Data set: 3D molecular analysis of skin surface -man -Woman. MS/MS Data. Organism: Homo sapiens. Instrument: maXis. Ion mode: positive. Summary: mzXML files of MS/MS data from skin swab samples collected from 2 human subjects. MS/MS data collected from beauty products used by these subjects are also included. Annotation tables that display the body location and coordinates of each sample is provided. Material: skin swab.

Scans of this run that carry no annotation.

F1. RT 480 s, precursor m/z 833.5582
s, over 20%: 132.085, 217.965, 277.224, 279.209, 307.119, 311.287, 334.152, 338.177, 349.247, 365.146, 365.199, 381.290, 449.323, 457.311, 521.390, 531.249, 537.346, 551.120, 675.518, 691.241, 724.333, 831.500, 831.927, 833.550 | m, 5 to 20%: 309.281, 425.235, 481.352, 535.408

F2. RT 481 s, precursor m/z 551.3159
s, over 20%: 78.993, 140.114, 224.128, 238.103, 244.201, 255.151, 313.200, 327.304, 363.254, 451.316, 461.363, 507.343, 511.354, 531.381, 548.398, 549.150, 549.389, 551.317 | m, 5 to 20%: 194.161, 223.113, 295.196, 453.263, 487.308, 517.399, 535.399, 536.897, 537.432, 547.682

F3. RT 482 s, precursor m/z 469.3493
s, over 20%: 240.242, 469.349 | m, 5 to 20%: 94.074, 111.082, 119.084, 125.096, 142.171, 157.085, 187.139, 214.115, 233.156, 239.234, 261.108, 270.918, 289.215, 295.288, 315.091, 323.323, 366.154, 379.342, 409.303, 425.313, 465.321, 466.305, 466.361, 466.434, 466.808, 467.393

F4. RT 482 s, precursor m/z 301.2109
s, over 20%: 98.094, 137.016, 277.254, 301.209 | m, 5 to 20%: 92.057, 112.113, 188.085, 235.133, 236.123, 238.250, 239.234, 240.239, 240.900, 248.879, 256.293, 257.239, 258.252, 259.249, 260.253, 285.806, 299.100, 299.172

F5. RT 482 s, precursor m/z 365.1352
s, over 20%: 365.137 | m, 5 to 20%: 228.226, 290.886, 299.141, 318.900 | w, up to 5%: 101.960, 138.060, 153.951, 209.138, 301.204, 318.051, 327.386, 339.793, 344.952, 349.764, 350.300, 361.050

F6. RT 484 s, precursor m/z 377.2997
s, over 20%: 104.917, 245.072, 357.222, 369.311, 375.287, 377.297 | m, 5 to 20%: 148.973, 177.885, 193.083, 264.140, 312.130, 372.147, 375.221

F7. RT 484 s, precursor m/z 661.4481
s, over 20%: 121.064, 158.067, 181.093, 198.986, 215.173, 226.947, 254.204, 257.155, 263.225, 292.198, 302.241, 371.260, 427.323, 433.293, 437.321, 443.767, 456.375, 456.468, 583.562, 594.339, 607.914, 622.502, 642.379, 647.391, 659.450, 659.493, 659.898, 661.452

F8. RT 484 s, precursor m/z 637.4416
s, over 20%: 121.104, 158.968, 207.119, 228.181, 231.143, 245.188, 253.231, 283.248, 301.197, 307.199, 337.116, 362.932, 365.294, 367.218, 386.324, 435.363, 437.342, 449.314, 455.346, 505.028, 524.814, 623.406, 633.464, 634.371, 634.437, 635.403, 635.437, 637.442

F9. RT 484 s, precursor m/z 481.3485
s, over 20%: 111.112, 133.984, 142.007, 160.123, 175.133, 241.107, 294.086, 347.308, 371.226, 411.181, 411.298, 413.085, 416.355, 427.306, 431.290, 435.334, 443.306, 464.249, 466.189, 466.370, 467.329, 479.375, 481.350 | m, 5 to 20%: 341.707, 344.066, 393.280, 394.133, 474.043

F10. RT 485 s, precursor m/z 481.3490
s, over 20%: 481.348 | m, 5 to 20%: 105.070, 119.082, 125.056, 181.085, 183.061, 185.122, 191.101, 208.097, 209.120, 240.239, 242.846, 277.181, 277.937, 301.286, 325.272, 331.189, 345.026, 351.217, 368.294, 418.934, 438.297, 447.350, 466.399, 467.363, 479.253, 479.292, 479.359

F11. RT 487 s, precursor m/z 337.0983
s, over 20%: 144.085, 146.036, 185.013, 250.272, 321.312, 335.174, 335.218, 335.244 | m, 5 to 20%: 308.277

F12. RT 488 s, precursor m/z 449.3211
s, over 20%: 429.114, 449.317 | m, 5 to 20%: 159.115, 167.103, 180.996, 235.127, 292.075, 292.854, 327.231, 333.181, 340.307, 361.685, 401.779, 407.179, 407.336, 428.360, 445.769, 447.313 | w, up to 5%: 374.184

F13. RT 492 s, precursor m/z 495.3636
s, over 20%: 493.363, 495.365 | m, 5 to 20%: 121.125, 125.096, 135.112, 158.964, 165.087, 226.956, 292.922, 308.253, 327.292, 340.284, 362.920, 381.284, 414.655, 423.275, 427.277, 444.685, 451.315, 455.316, 456.289, 457.225, 466.343, 481.346, 485.841, 486.100, 492.572, 493.228

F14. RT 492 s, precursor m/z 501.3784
s, over 20%: 226.949, 227.128, 227.154, 245.138, 245.169, 313.273, 314.270, 321.310, 481.342, 483.370, 484.373 | m, 5 to 20%: 148.163, 189.110, 206.206, 218.041, 247.105, 294.929, 313.319, 320.850, 407.299, 416.318, 435.158, 457.259, 458.246, 461.332, 464.059, 485.386, 489.031

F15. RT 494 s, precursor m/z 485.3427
s, over 20%: 204.034, 374.904, 391.348, 416.278, 482.338, 483.366, 485.346 | m, 5 to 20%: 89.924, 107.089, 161.079, 161.127, 189.113, 207.202, 241.199, 253.107, 304.039, 347.174, 381.232, 401.269, 417.334, 441.217, 445.361, 446.366, 464.386, 472.398, 482.354, 483.248, 483.287

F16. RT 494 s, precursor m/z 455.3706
s, over 20%: 98.106, 134.103, 157.123, 181.120, 208.149, 236.046, 244.979, 286.180, 294.287, 343.213, 395.390, 414.274, 452.331, 453.324, 453.344, 455.374 | m, 5 to 20%: 123.120, 133.103, 184.124, 414.376, 437.400, 453.386

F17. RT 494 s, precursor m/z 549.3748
s, over 20%: 133.958, 155.081, 291.161, 295.076, 295.165, 529.309, 531.432, 547.356, 547.409, 549.374 | m, 5 to 20%: 195.135, 239.182, 300.972, 319.120, 339.283, 368.179, 447.169, 503.370, 535.449, 541.870, 546.336, 546.373, 546.871, 547.289, 547.803 | w, up to 5%: 385.468

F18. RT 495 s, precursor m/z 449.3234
s, over 20%: 447.313, 449.323 | m, 5 to 20%: 226.953, 278.800, 295.370, 297.986, 303.235, 345.197, 353.279, 381.293, 409.154, 413.271, 431.340, 447.344 | w, up to 5%: 124.149, 208.243, 288.112, 347.233, 418.449, 428.373, 444.715, 447.279

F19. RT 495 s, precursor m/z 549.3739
s, over 20%: 235.142, 277.211, 337.111, 412.207, 471.231, 507.271, 547.355, 549.379 | m, 5 to 20%: 163.025, 289.137, 298.340, 328.086, 338.276, 377.309, 389.095, 397.229, 414.335, 469.875, 483.787, 485.346, 515.974, 540.828, 542.524, 545.012, 546.389, 547.132, 547.314, 547.542

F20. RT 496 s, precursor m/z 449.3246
s, over 20%: 449.323 | m, 5 to 20%: 151.151, 158.972, 177.111, 235.029, 259.011, 263.235, 265.844, 275.236, 314.833, 319.886, 321.198, 356.342, 365.138, 381.301, 381.889, 393.366, 403.473, 429.378, 447.305, 447.393 | w, up to 5%: 165.169, 257.301, 259.208, 303.231, 335.252, 338.990, 423.878

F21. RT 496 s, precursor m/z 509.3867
s, over 20%: 167.070, 191.114, 227.124, 239.068, 373.242, 447.334, 506.360, 506.386, 509.381 | m, 5 to 20%: 121.060, 121.099, 265.252, 306.892, 353.294, 393.327, 396.333, 441.234, 471.360, 475.188, 477.329, 484.584, 491.341, 494.373, 507.298, 507.339, 507.370, 507.406, 507.464

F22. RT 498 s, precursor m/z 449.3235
s, over 20%: 449.322 | m, 5 to 20%: 131.090, 185.081, 187.134, 199.114, 226.953, 228.921, 239.111, 264.920, 299.723, 301.245, 352.206, 359.142, 363.326, 369.253, 381.279, 381.309, 389.204, 391.300, 401.253, 407.175, 415.263, 418.828, 429.367, 433.437, 439.333, 447.271, 447.356

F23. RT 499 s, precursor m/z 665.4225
s, over 20%: 663.442, 665.423 | m, 5 to 20%: 109.072, 112.885, 123.076, 133.100, 139.112, 199.095, 203.108, 255.211, 268.215, 325.186, 337.113, 339.100, 362.936, 367.218, 399.190, 429.337, 430.914, 553.328, 579.986, 596.286, 605.154, 605.502, 616.171, 631.422, 634.341, 661.428

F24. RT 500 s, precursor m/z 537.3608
s, over 20%: 131.083, 153.001, 190.800, 200.947, 205.909, 213.190, 226.947, 315.228, 360.698, 470.799, 487.343, 521.395, 527.265, 534.344, 535.344, 535.422

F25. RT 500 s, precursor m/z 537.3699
s, over 20%: 266.166, 535.392, 537.375 | m, 5 to 20%: 155.106, 160.081, 185.176, 192.109, 211.137, 237.140, 270.983, 291.148, 348.251, 391.789, 399.298, 454.324, 466.482, 473.134, 474.269, 499.297, 500.285, 521.236, 521.550, 523.397, 528.427, 534.374, 534.824, 535.352 | w, up to 5%: 393.280

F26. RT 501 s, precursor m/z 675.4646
s, over 20%: 135.078, 199.106, 227.769, 285.080, 336.949, 365.126, 374.243, 391.258, 417.290, 425.141, 447.203, 472.909, 512.458, 531.382, 589.381, 604.425, 605.351, 619.452, 672.442, 673.433, 673.452, 675.470 | m, 5 to 20%: 275.111, 429.828, 456.358, 474.941, 659.444, 672.495

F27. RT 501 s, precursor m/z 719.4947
s, over 20%: 102.030, 149.097, 151.068, 165.121, 219.879, 226.958, 231.104, 265.092, 321.326, 378.897, 430.916, 455.376, 505.360, 519.193, 556.437, 565.350, 585.396, 602.831, 673.342, 673.518, 676.211, 678.745, 699.513, 715.447, 716.424, 717.349, 717.434, 717.488

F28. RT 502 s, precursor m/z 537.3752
s, over 20%: 535.419, 537.376 | m, 5 to 20%: 123.118, 155.096, 205.147, 222.222, 265.980, 320.238, 327.347, 355.148, 358.678, 371.176, 378.094, 384.940, 389.318, 401.261, 423.382, 428.504, 467.363, 499.292, 502.883, 503.334, 505.341, 507.262, 519.374, 529.859, 535.370, 535.546

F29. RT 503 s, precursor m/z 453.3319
s, over 20%: 453.333 | m, 5 to 20%: 111.120, 203.139, 261.098, 290.051, 293.250, 310.146, 352.665, 378.698, 392.179, 394.108, 396.368, 411.362, 413.250, 429.650, 435.811, 439.041, 440.393, 451.291, 451.335, 451.389 | w, up to 5%: 121.099, 349.235, 349.912, 447.514, 448.095, 450.369, 451.373

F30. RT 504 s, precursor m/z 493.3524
s, over 20%: 422.285, 453.329, 454.341, 493.349 | m, 5 to 20%: 131.831, 189.053, 221.238, 301.072, 343.106, 357.161, 365.906, 381.302, 394.124, 413.205, 424.898, 425.132, 429.027, 435.225, 449.343, 454.382, 455.354, 472.804, 473.432, 474.389, 480.334, 490.323, 490.357, 491.330

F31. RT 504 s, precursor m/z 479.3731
s, over 20%: 181.082, 191.108, 223.143, 327.303, 477.246, 477.311, 477.360, 477.394

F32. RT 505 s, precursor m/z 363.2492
s, over 20%: 251.127, 363.249 | m, 5 to 20%: 141.971, 158.962, 211.838, 226.950, 249.039, 263.209, 273.825, 279.945, 281.242, 315.225, 342.057, 347.708, 352.139, 361.203 | w, up to 5%: 153.864, 203.219, 209.158, 252.130, 278.276, 338.931, 357.763

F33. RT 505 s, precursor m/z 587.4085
s, over 20%: 206.109, 292.085, 585.622, 587.413 | m, 5 to 20%: 225.113, 279.139, 307.139, 307.237, 337.098, 354.248, 369.273, 385.390, 391.316, 411.367, 428.389, 468.103, 475.309, 484.229, 519.370, 550.368, 551.351, 552.406, 571.400, 577.013, 583.524, 585.328, 585.386, 585.420

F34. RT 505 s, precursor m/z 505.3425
s, over 20%: 138.043, 183.037, 232.898, 298.990, 366.867, 503.364, 505.345 | m, 5 to 20%: 93.117, 154.074, 199.120, 205.253, 288.106, 299.162, 320.861, 371.207, 386.226, 417.221, 434.234, 435.334, 438.691, 465.352, 470.397, 502.325, 503.057, 503.316, 503.326

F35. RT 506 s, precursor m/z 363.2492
s, over 20%: 158.962, 180.812, 212.258, 226.950, 243.113, 249.039, 251.113, 291.789, 305.175, 321.932, 325.219, 347.166, 363.252 | m, 5 to 20%: 290.258

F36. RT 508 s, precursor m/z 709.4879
s, over 20%: 151.102, 170.029, 226.950, 240.069, 250.155, 321.250, 365.146, 367.206, 399.306, 411.383, 420.332, 455.223, 455.253, 470.293, 473.311, 481.495, 507.280, 563.123, 610.424, 638.483, 676.474, 689.462, 693.424, 705.420, 705.584, 706.457, 707.445, 707.463

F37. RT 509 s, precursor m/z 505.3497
s, over 20%: 505.353 | m, 5 to 20%: 207.102, 226.956, 296.815, 311.297, 440.686, 455.180, 456.493, 502.290, 503.318 | w, up to 5%: 114.888, 163.127, 177.124, 184.884, 186.112, 257.237, 318.879, 348.774, 362.943, 394.026, 409.117, 415.276, 438.208, 448.424, 483.309, 488.838, 503.369, 503.441

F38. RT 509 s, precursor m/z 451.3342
s, over 20%: 165.162, 392.061, 398.451, 412.902, 421.361, 449.322, 451.341 | m, 5 to 20%: 153.004, 403.337, 410.362, 424.452, 442.840

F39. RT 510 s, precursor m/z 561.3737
s, over 20%: 561.373 | m, 5 to 20%: 165.041, 233.123, 234.752, 249.118, 308.152, 356.300, 362.280, 389.319, 410.806, 413.371, 445.248, 450.314, 452.340, 452.484, 485.557, 493.138, 494.377, 495.541, 545.368, 547.290, 551.653, 558.414, 559.228, 559.318, 559.397, 559.441 | w, up to 5%: 401.249

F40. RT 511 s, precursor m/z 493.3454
s, over 20%: 105.072, 139.076, 209.112, 209.777, 211.169, 218.085, 301.190, 358.279, 366.299, 381.302, 389.291, 423.308, 453.288, 493.347 | m, 5 to 20%: 145.107, 279.209, 293.192, 337.979, 343.320, 354.893, 385.268, 470.751, 485.004, 486.237, 490.349, 491.314, 491.327, 491.795

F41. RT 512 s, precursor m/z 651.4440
s, over 20%: 651.443 | m, 5 to 20%: 120.140, 135.117, 227.175, 255.157, 266.169, 395.192, 402.898, 408.337, 426.266, 427.339, 443.335, 477.334, 491.328, 502.250, 515.345, 519.361, 563.652, 607.384, 608.395, 615.440, 630.352, 632.423, 648.399, 648.485, 648.916, 649.271, 649.437

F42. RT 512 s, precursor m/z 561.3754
s, over 20%: 561.375 | m, 5 to 20%: 223.131, 235.130, 241.190, 249.115, 263.064, 267.163, 281.305, 305.196, 317.172, 409.710, 417.794, 424.928, 473.329, 479.005, 496.676, 507.393, 524.340, 553.450, 558.392, 559.393, 559.430 | w, up to 5%: 237.866, 249.159, 388.404, 451.342, 472.351

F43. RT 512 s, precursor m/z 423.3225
s, over 20%: 423.324 | m, 5 to 20%: 95.088, 137.817, 158.080, 191.172, 205.150, 221.197, 265.257, 282.157, 293.277, 297.893, 324.132, 354.279, 367.336, 377.329, 407.388, 419.048, 419.366, 421.224, 421.370 | w, up to 5%: 226.950

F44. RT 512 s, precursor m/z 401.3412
s, over 20%: 401.340 | m, 5 to 20%: 75.895, 95.086, 97.076, 105.070, 109.101, 137.140, 139.004, 159.116, 161.097, 163.117, 165.088, 173.087, 173.129, 175.111, 187.104, 221.147, 253.199, 288.204, 291.158, 291.263, 366.322, 383.334, 399.314, 399.378, 399.791 | w, up to 5%: 337.091

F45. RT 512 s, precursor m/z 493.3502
s, over 20%: 138.896, 211.140, 239.130, 307.192, 313.200, 391.316, 405.310, 424.320, 449.335, 450.353, 452.370, 453.333, 455.342, 478.365, 490.340, 491.325, 493.343 | m, 5 to 20%: 410.471, 489.253, 491.361

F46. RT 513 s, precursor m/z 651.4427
s, over 20%: 651.444 | m, 5 to 20%: 209.190, 211.160, 216.923, 221.120, 226.947, 269.175, 276.175, 305.193, 310.129, 338.100, 393.165, 428.348, 431.361, 446.917, 462.861, 463.370, 490.367, 513.359, 534.157, 554.579, 618.333, 632.058, 633.450, 648.458, 649.261, 649.444, 649.936

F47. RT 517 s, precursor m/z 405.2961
s, over 20%: 171.139, 269.942, 270.977, 405.297 | m, 5 to 20%: 255.275, 361.254, 400.918 | w, up to 5%: 159.965

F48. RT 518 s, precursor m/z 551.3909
s, over 20%: 178.074, 222.095, 245.129, 293.172, 351.172, 364.709, 369.204, 441.355, 443.344, 447.296, 533.931, 548.367, 549.299, 549.374, 549.453, 551.385 | m, 5 to 20%: 242.890, 259.031, 303.103, 407.328, 531.363

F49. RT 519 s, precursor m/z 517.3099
s, over 20%: 210.123, 241.895, 265.137, 369.456, 441.914, 449.328, 450.333, 455.329, 460.342, 477.338 | m, 5 to 20%: 202.018, 373.146, 449.829, 450.091, 451.329, 515.052, 515.379 | w, up to 5%: 322.039

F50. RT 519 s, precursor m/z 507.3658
s, over 20%: 505.355, 505.389, 507.363 | m, 5 to 20%: 112.083, 137.091, 203.892, 226.950, 270.892, 275.897, 291.151, 313.214, 330.817, 347.226, 381.302, 386.363, 466.374, 486.369, 489.376, 505.319, 505.793 | w, up to 5%: 398.233, 416.152

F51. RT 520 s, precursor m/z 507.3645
s, over 20%: 505.353, 507.364 | m, 5 to 20%: 75.056, 79.034, 159.120, 226.959, 305.262, 319.099, 332.684, 352.311, 357.199, 373.303, 415.288, 428.290, 437.333, 439.200, 441.326, 449.213, 465.824, 485.789, 493.382, 496.255, 496.388, 503.968, 504.809, 505.274, 505.444 | w, up to 5%: 409.335
